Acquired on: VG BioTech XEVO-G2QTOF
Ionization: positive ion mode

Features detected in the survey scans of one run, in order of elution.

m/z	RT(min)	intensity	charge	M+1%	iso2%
128.951	1.33	4.6e2	-	-	-
141.959	1.34	6.8e2	-	-	-
133.035	1.34	4.1e2	-	-	-
146.093	1.34	9.3e2	-	-	-
263.088	1.35	4.1e2	-	-	-
127.039	1.35	4.0e2	-	-	-
135.947	1.35	4.0e2	-	-	-
158.963	1.35	4.5e2	-	-	-
219.097	1.35	3.9e2	-	-	-
212.061	1.36	4.5e2	-	-	-
135.944	1.37	5.0e2	-	-	-
201.957	1.37	8.6e2	1	23	-
344.084	1.39	4.2e2	-	-	-
212.060	1.39	4.6e2	-	-	-
196.066	1.39	5.7e2	-	-	-
124.038	1.40	7.7e2	-	-	-
201.954	1.40	7.5e2	-	-	-
393.984	1.40	4.7e2	-	-	-
196.043	1.40	4.3e2	-	-	-
201.959	1.40	6.4e2	-	-	-
302.131	1.41	7.0e2	-	-	-
344.087	1.41	4.6e2	-	-	-
118.032	1.41	6.3e2	-	-	-
133.032	1.42	5.9e2	-	-	-
263.092	1.42	4.0e2	-	-	-
116.072	1.42	5.3e2	-	-	-
393.984	1.43	4.9e2	-	-	-
116.070	1.43	4.5e2	-	-	-
303.142	1.44	4.1e2	-	-	-
124.040	1.44	1.2e3	-	-	-
196.044	1.46	4.1e2	-	-	-
136.062	1.46	4.1e2	-	-	-
348.073	1.47	1.1e3	-	-	-
348.069	1.48	9.0e2	-	-	-
157.013	1.48	7.1e2	-	-	-
196.063	1.49	4.9e2	-	-	-
196.049	1.49	4.0e2	-	-	-
348.074	1.51	6.0e2	-	-	-
133.031	1.51	1.1e3	-	-	-
196.046	1.52	5.4e2	-	-	-
348.073	1.54	4.7e2	-	-	-
196.063	1.56	4.1e2	-	-	-
158.962	1.57	5.7e2	-	-	-
141.956	1.60	5.0e2	-	-	-
135.946	1.60	4.0e2	-	-	-
135.942	1.62	4.8e2	-	-	-
116.070	1.62	4.0e2	-	-	-
196.045	1.62	8.9e2	-	-	-
121.064	1.63	4.1e2	-	-	-
358.099	1.64	4.1e2	1	14	-
361.954	1.65	8.1e2	-	-	-
358.103	1.65	4.0e2	-	-	-
211.966	1.66	7.1e2	-	-	-
227.970	1.66	4.0e2	-	-	-
205.951	1.67	6.3e2	-	-	-
285.943	1.67	5.1e2	1	27	-
263.088	1.68	4.6e2	-	-	-
326.969	1.68	8.1e2	-	-	-
117.018	1.69	8.8e2	-	-	-
211.969	1.69	5.6e2	-	-	-
437.971	1.69	4.5e2	-	-	-
361.961	1.69	9.9e2	-	-	-
211.966	1.70	9.6e2	-	-	-
147.046	1.70	4.5e2	-	-	-
285.946	1.70	4.0e2	1	27	-
215.018	1.70	3.9e2	-	-	-
303.953	1.70	9.9e2	1	16	-
361.958	1.70	9.7e2	-	-	-
116.071	1.71	4.4e2	-	-	-
228.969	1.71	5.2e2	-	-	-
303.950	1.72	6.5e2	-	-	-
326.972	1.72	5.2e2	-	-	-
326.966	1.73	6.9e2	1	17	-
205.949	1.73	4.6e2	-	-	-
271.964	1.73	5.8e2	-	-	-
183.084	1.73	4.2e2	-	-	-
361.959	1.73	8.8e2	-	-	-
227.970	1.73	4.2e2	-	-	-
438.980	1.74	5.2e2	-	-	-
123.044	1.74	3.8e2	-	-	-
205.956	1.74	4.4e2	-	-	-
147.029	1.75	6.0e2	-	-	-
285.939	1.75	4.6e2	-	-	-
205.951	1.75	4.5e2	-	-	-
211.964	1.75	6.1e2	-	-	-
113.963	1.76	4.2e2	-	-	-
131.053	1.76	4.0e2	-	-	-
271.968	1.77	4.3e2	-	-	-
228.972	1.77	4.5e2	-	-	-
228.965	1.77	6.9e2	-	-	-
113.964	1.77	3.9e2	-	-	-
358.102	1.78	6.3e2	-	-	-
147.045	1.78	5.7e2	-	-	-
211.964	1.78	9.4e2	-	-	-
285.943	1.78	6.2e2	-	-	-
303.953	1.79	1.1e3	-	-	-
198.044	1.79	3.9e2	-	-	-
228.968	1.80	7.7e2	-	-	-
358.102	1.81	5.2e2	-	-	-
393.982	1.81	6.7e2	-	-	-
